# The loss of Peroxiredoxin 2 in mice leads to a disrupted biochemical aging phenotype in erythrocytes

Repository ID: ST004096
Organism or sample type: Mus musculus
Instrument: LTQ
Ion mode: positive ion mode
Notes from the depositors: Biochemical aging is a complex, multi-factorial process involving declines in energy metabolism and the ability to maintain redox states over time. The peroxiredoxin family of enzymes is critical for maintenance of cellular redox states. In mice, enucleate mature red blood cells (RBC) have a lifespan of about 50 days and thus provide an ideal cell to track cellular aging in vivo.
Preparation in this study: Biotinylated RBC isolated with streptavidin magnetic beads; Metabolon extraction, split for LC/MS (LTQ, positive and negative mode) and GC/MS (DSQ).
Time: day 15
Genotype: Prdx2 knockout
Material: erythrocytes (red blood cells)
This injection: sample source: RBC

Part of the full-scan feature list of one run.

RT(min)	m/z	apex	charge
0.55	150.9	1.3e5	-
0.55	105.0	7.2e4	1
0.57	147.2	1.9e5	1
0.62	446.8	7.3e4	-
0.63	152.8	2.3e5	-
0.63	614.6	1.3e5	1
0.64	123.0	6.0e5	-
0.64	342.7	2.8e5	1
0.64	274.8	2.8e5	-
0.64	207.0	2.4e5	1
0.64	410.6	2.1e5	1
0.64	562.6	1.6e5	1
0.64	462.7	1.6e5	1
0.64	630.5	1.5e5	1
0.64	358.7	1.5e5	-
0.64	714.4	1.3e5	-
0.64	646.5	1.2e5	1
0.64	578.6	1.1e5	-
0.64	510.6	1.0e5	1
0.64	782.4	9.7e4	1
0.64	290.8	8.2e4	-
0.64	750.5	7.8e4	1
0.64	766.5	7.6e4	1
0.64	496.7	7.4e4	1
0.64	662.4	7.2e4	1
0.64	107.0	9.6e5	1
0.64	190.8	8.2e5	-
0.64	168.8	4.2e5	-
0.64	258.9	4.1e5	1
0.64	326.7	3.6e5	-
0.64	242.9	2.8e5	-
0.64	478.7	2.5e5	1
0.64	494.6	2.3e5	-
0.64	310.8	2.1e5	-
0.64	227.0	1.9e5	-
0.64	159.0	1.8e5	-
0.64	546.6	1.8e5	1
0.64	698.5	1.5e5	1
0.64	426.6	1.4e5	1
0.64	530.7	1.2e5	1
